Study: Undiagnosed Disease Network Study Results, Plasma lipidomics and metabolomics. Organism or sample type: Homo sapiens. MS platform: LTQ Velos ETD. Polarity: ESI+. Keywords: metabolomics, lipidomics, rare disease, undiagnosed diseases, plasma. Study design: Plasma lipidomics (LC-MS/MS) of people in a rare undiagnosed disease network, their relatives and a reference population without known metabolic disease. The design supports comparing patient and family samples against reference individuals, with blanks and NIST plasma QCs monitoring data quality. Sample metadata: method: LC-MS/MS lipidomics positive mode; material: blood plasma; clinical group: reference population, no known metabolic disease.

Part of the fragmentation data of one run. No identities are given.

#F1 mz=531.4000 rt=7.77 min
{"peak_mz": [104.107,105.110,106.110,124.999,184.073,185.077,186.077,258.109,347.337,348.338,512.390,513.394,531.404], "i": [43,15,1,1,100,38,25,1,1,2,3,13,29]}

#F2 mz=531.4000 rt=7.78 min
{"peak_mz": [184.088,185.070,186.089,511.547,512.488,513.441,514.272], "i": [29,10,5,4,70,100,1]}

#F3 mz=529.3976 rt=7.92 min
{"peak_mz": [104.107,105.110,124.999,184.073,185.077,258.110,347.335,512.390], "i": [39,9,1,100,26,2,3,9]}

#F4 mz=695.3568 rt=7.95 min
{"peak_mz": [379.293,451.344,505.462,521.204,565.348,605.606,621.355,635.408,637.545,638.387,659.278,677.200,678.433,686.647], "i": [21,21,26,20,56,21,25,38,30,22,24,52,28,100]}

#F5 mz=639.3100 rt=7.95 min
{"peak_mz": [337.022,338.026,339.027,393.085,394.089,395.091,470.120,471.122,525.177,526.183,527.185,582.245,583.248,639.311], "i": [3,3,2,6,9,7,3,3,3,17,30,30,100,15]}

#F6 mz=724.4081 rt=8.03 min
{"peak_mz": [594.467,620.355,621.615,635.424,664.446,665.488,666.555,675.543,680.568,689.567,690.609,705.649,706.519,707.529], "i": [50,34,27,31,54,25,27,29,25,33,38,51,100,86]}

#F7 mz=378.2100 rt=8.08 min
{"peak_mz": [97.073,98.999,101.127,111.129,113.027,115.010,123.101,141.118,157.122,248.177,318.053,359.204,360.269,361.232], "i": [36,66,18,26,32,39,28,31,35,27,20,24,100,86]}

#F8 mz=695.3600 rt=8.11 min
{"peak_mz": [184.155,311.304,351.259,405.313,465.433,481.264,565.373,621.448,635.523,637.388,659.615,677.482,678.719,687.027], "i": [23,25,16,16,20,20,57,26,39,26,22,100,50,19]}

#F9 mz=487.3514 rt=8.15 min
{"peak_mz": [346.363,426.314,431.320,443.425,469.366,470.361], "i": [19,2,2,2,100,3]}

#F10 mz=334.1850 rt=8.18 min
{"peak_mz": [97.118,101.082,113.019,123.095,149.066,157.123,167.167,169.054,171.129,271.126,274.143,299.204,316.251,317.157], "i": [30,24,19,13,17,24,20,30,23,13,18,23,70,100]}

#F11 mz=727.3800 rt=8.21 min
{"peak_mz": [97.946,117.901,126.089,167.974,267.178,369.182,403.172,537.525,613.268,635.218,639.355,655.852,669.330,727.384], "i": [1,2,1,1,1,9,2,2,33,2,1,2,100,39]}

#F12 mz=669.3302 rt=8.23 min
{"peak_mz": [181.026,189.031,227.047,245.093,283.109,313.120,339.171,369.182,383.198,501.143,557.206,613.269,614.275,669.331], "i": [17,3,3,8,11,29,3,100,3,4,55,98,4,45]}

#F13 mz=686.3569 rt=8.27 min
{"peak_mz": [386.370,401.336,498.460,556.455,598.348,626.451,628.484,651.455,668.413,669.486], "i": [2,1,1,2,1,2,1,2,6,100]}

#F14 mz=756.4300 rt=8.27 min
{"peak_mz": [133.086,184.072,367.841,369.183,402.363,557.202,561.430,575.741,613.268,655.895,669.330,730.628,739.488,756.430], "i": [7,12,3,14,3,5,3,4,47,3,100,3,4,13]}

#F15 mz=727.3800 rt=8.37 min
{"peak_mz": [91.907,121.063,123.040,141.826,158.886,325.211,369.182,446.204,513.191,613.266,639.953,655.372,669.329,727.382], "i": [3,3,4,3,3,4,10,4,4,32,4,4,100,37]}

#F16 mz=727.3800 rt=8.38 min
{"peak_mz": [411.395,425.256,539.304,597.541,611.294,629.481,639.535,653.542,667.576,669.423,670.432,683.461,708.858,709.534], "i": [1,2,1,2,1,1,2,1,2,100,1,1,1,5]}

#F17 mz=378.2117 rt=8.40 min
{"peak_mz": [99.083,109.046,113.126,123.147,151.109,157.088,195.251,248.225,319.219,320.257,343.282,359.397,360.279,361.222], "i": [5,2,3,2,2,4,2,2,100,5,1,2,10,7]}

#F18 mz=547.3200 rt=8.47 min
{"peak_mz": [415.362,417.266,433.389,447.500,459.437,487.261,488.308,489.343,503.401,511.396,512.312,528.665,529.503,530.387], "i": [9,9,31,4,9,23,6,7,4,11,5,10,100,21]}

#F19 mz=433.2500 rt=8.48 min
{"peak_mz": [275.077,321.114,323.012,345.285,373.232,375.329,387.329,389.239,398.389,404.411,405.382,414.421,415.376,416.294], "i": [5,8,5,7,12,9,5,8,6,5,9,18,100,44]}

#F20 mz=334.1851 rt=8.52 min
{"peak_mz": [97.133,99.105,101.091,113.119,115.130,149.155,157.183,169.107,171.165,215.162,274.238,299.234,316.242,317.182], "i": [26,22,34,16,22,16,15,23,31,20,20,18,72,100]}

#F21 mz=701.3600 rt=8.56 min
{"peak_mz": [184.073,189.031,241.062,245.093,297.125,301.156,315.135,345.146,371.198,401.208,645.294,701.357], "i": [1,5,13,21,1,3,1,2,4,100,1,8]}

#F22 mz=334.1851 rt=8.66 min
{"peak_mz": [99.104,111.112,113.046,115.132,131.122,149.196,157.149,167.145,169.093,171.169,274.312,299.249,316.253,317.197], "i": [16,13,35,14,11,21,27,18,23,32,12,18,69,100]}

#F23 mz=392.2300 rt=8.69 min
{"peak_mz": [99.090,113.116,123.075,157.084,250.973,279.268,280.137,321.353,332.259,336.386,357.037,373.361,374.297,375.256], "i": [21,18,14,25,14,22,21,14,14,13,36,43,100,81]}

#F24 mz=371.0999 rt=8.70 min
{"peak_mz": [91.057,106.086,133.085,149.045,167.055,266.998,268.978,281.050,285.009,299.061,339.038,355.069], "i": [2,3,1,4,1,48,4,10,100,6,4,79]}

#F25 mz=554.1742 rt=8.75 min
{"peak_mz": [309.150,371.056,423.286,439.337,494.359,495.261,496.462,509.391,517.396,518.467,519.297,535.424,536.377,537.411], "i": [5,14,5,6,10,7,5,8,6,7,15,19,34,100]}

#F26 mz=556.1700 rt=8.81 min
{"peak_mz": [267.111,283.348,311.349,371.343,496.364,497.434,498.378,519.559,520.718,521.431,537.474,538.583,539.422,547.111], "i": [7,8,14,7,10,10,7,9,7,14,27,37,100,32]}

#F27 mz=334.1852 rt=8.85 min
{"peak_mz": [97.040,99.114,101.135,108.988,111.048,113.009,149.102,157.064,169.103,171.110,215.157,299.157,316.168,317.102], "i": [37,20,22,13,15,26,13,15,22,18,14,18,66,100]}

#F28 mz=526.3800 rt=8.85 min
{"peak_mz": [104.106,105.110,133.085,184.073,185.077,186.077,199.132,283.264,508.365,526.380], "i": [5,2,1,100,36,27,2,2,5,13]}

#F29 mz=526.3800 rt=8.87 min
{"peak_mz": [125.091,184.061,185.059,186.077,327.301,466.338,468.273,506.463,507.527,508.444,509.385,518.031], "i": [2,66,30,20,2,1,2,4,14,100,22,2]}

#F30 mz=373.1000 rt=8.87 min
{"peak_mz": [129.966,168.917,244.249,253.018,268.995,283.263,284.266,285.008,286.009,287.007,357.067], "i": [2,2,2,2,8,100,19,4,3,15,28]}

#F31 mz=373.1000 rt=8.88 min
{"peak_mz": [243.275,261.231,283.265,284.270,285.144,312.304,313.275,315.220,327.187,337.148,345.396,355.301,356.342,357.077], "i": [1,1,47,15,1,2,2,1,3,2,1,16,9,100]}

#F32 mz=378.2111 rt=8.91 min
{"peak_mz": [97.104,99.025,111.098,113.069,115.103,123.136,137.145,141.166,157.055,231.083,247.992,318.126,360.246,361.161], "i": [35,54,24,29,38,34,17,23,38,14,37,21,75,100]}

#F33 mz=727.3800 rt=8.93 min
{"peak_mz": [267.227,351.181,367.217,425.313,439.302,481.363,483.358,595.464,597.300,629.420,639.467,667.508,669.507,709.527], "i": [23,31,38,27,29,38,44,25,79,25,41,67,90,100]}

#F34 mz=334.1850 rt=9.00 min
{"peak_mz": [99.134,101.037,109.067,113.126,115.091,123.132,155.066,169.031,171.160,215.156,274.189,299.318,316.355,317.135], "i": [20,38,14,23,20,12,14,25,22,15,21,18,71,100]}

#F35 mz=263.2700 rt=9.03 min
{"peak_mz": [95.085,104.992,109.101,123.080,123.117,132.138,203.106,217.122,217.159,227.143,245.116,245.153,245.190,245.226], "i": [2,13,3,2,2,100,3,2,3,2,4,8,3,9]}

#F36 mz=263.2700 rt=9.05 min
{"peak_mz": [123.167,132.144,135.121,146.153,149.133,175.191,203.232,205.172,217.173,221.224,227.237,235.245,245.225,246.193], "i": [2,100,1,3,2,2,2,2,3,2,2,2,32,1]}

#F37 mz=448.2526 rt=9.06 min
{"peak_mz": [99.074,115.088,141.125,157.009,169.093,289.152,290.129,318.215,371.261,388.212,413.343,429.368,430.330,431.238], "i": [16,19,29,16,31,17,18,35,15,13,30,25,47,100]}

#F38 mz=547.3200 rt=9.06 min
{"peak_mz": [104.107,105.110,142.106,146.982,174.825,244.821,294.196,327.816,341.299,342.309,401.288,487.278,488.282,528.513], "i": [62,11,1,9,1,1,1,1,3,3,1,67,100,2]}

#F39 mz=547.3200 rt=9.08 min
{"peak_mz": [417.358,459.416,487.392,488.349,528.519,529.487,530.467], "i": [1,1,100,53,2,7,2]}

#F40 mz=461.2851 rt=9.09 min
{"peak_mz": [141.172,155.040,289.242,303.094,307.136,401.215,403.329,405.264,417.416,425.340,426.326,442.462,443.346,444.257], "i": [14,9,15,15,8,11,11,8,9,17,10,11,100,42]}

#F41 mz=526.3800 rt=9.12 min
{"peak_mz": [104.107,105.110,106.110,125.000,184.073,185.077,186.077,258.109,259.113,342.308,343.311,507.364,508.366,526.376], "i": [41,11,1,2,100,35,22,1,1,1,2,4,10,22]}

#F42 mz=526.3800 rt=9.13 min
{"peak_mz": [184.115,185.085,186.108,507.407,508.328], "i": [21,6,1,100,31]}

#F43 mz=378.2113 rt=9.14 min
{"peak_mz": [97.073,99.117,101.124,111.097,113.088,115.088,123.010,141.023,157.099,248.179,318.339,343.148,360.285,361.182], "i": [34,43,33,22,22,33,24,23,38,29,20,15,100,54]}

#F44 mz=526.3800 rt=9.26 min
{"peak_mz": [104.107,105.110,106.110,125.000,184.073,185.076,186.077,258.108,259.112,343.308,449.290,508.366,526.376], "i": [46,14,1,1,100,42,30,1,1,2,1,13,29]}

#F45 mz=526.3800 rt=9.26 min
{"peak_mz": [184.063,185.084,186.056,506.426,507.458,508.421,509.395], "i": [23,9,5,4,44,100,2]}

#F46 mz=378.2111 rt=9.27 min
{"peak_mz": [99.060,101.010,113.124,115.118,123.099,137.076,141.099,142.104,157.055,248.195,336.130,343.201,360.281,361.221], "i": [49,25,43,42,23,13,28,19,42,21,13,20,100,84]}

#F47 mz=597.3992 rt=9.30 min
{"peak_mz": [203.138,219.212,523.715,524.368,578.813,579.764,580.458], "i": [2,100,1,4,2,9,18]}

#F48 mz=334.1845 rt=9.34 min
{"peak_mz": [97.068,101.077,109.112,113.107,115.111,149.106,157.065,167.109,169.156,171.075,215.241,299.203,316.257,317.157], "i": [31,25,17,26,26,20,20,14,32,29,24,18,71,100]}

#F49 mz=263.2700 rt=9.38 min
{"peak_mz": [95.085,104.992,109.101,121.101,123.080,123.116,132.138,137.096,203.107,217.158,245.116,245.153,245.190,245.226], "i": [3,4,4,3,3,3,100,3,3,3,4,7,3,13]}

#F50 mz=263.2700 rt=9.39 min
{"peak_mz": [109.110,132.094,135.146,146.127,149.191,151.095,189.239,203.122,205.150,217.226,227.195,235.177,245.166,246.120], "i": [1,100,1,3,2,2,2,3,2,3,2,2,39,1]}

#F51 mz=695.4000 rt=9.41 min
{"peak_mz": [438.280,439.307,451.295,507.300,563.421,565.311,581.351,607.402,635.420,637.341,651.418,676.547,677.407,678.478], "i": [7,6,6,6,5,13,6,6,21,100,6,5,29,5]}

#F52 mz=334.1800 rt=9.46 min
{"peak_mz": [97.118,99.025,101.029,113.142,115.010,123.120,149.130,157.080,169.128,171.053,215.094,299.200,316.167,317.165], "i": [30,15,28,15,22,17,21,14,22,32,24,17,77,100]}

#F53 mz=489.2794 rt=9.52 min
{"peak_mz": [357.255,359.316,401.304,429.304,431.258,433.119,443.343,445.409,453.214,454.301,470.519,471.429,472.320,480.928], "i": [6,7,18,17,12,7,7,18,15,9,15,100,42,34]}

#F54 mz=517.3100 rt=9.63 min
{"peak_mz": [387.216,389.328,401.349,429.265,449.433,457.260,459.342,467.442,471.367,473.467,481.480,485.405,499.403,500.347], "i": [15,7,15,8,8,17,11,37,8,46,21,35,100,22]}

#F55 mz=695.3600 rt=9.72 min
{"peak_mz": [451.367,505.233,509.465,565.393,579.401,607.407,621.507,634.931,635.558,637.473,651.217,659.415,677.499,678.528], "i": [23,21,19,65,19,30,22,31,57,40,25,64,100,21]}

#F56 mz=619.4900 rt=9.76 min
{"peak_mz": [337.215,339.239,340.064,489.294,559.431,601.460], "i": [4,100,2,1,2,4]}

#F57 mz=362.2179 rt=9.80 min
{"peak_mz": [97.081,99.023,101.089,111.126,113.076,115.151,123.084,157.013,232.249,302.112,327.225,343.378,344.300,345.157], "i": [14,24,12,7,14,9,11,13,6,8,9,7,39,100]}

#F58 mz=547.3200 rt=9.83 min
{"peak_mz": [309.270,417.300,447.324,459.408,485.489,487.234,488.335,489.313,503.470,511.396,512.281,528.535,529.454,530.333], "i": [6,23,8,11,6,37,7,12,6,13,8,28,100,37]}

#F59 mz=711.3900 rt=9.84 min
{"peak_mz": [123.041,181.025,327.228,369.182,447.168,597.274,621.309,653.336,711.398], "i": [1,2,1,100,30,3,5,11,2]}

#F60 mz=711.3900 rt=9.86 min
{"peak_mz": [369.203,447.187,597.226,651.486,652.798,653.421,693.427], "i": [14,3,2,2,11,100,2]}
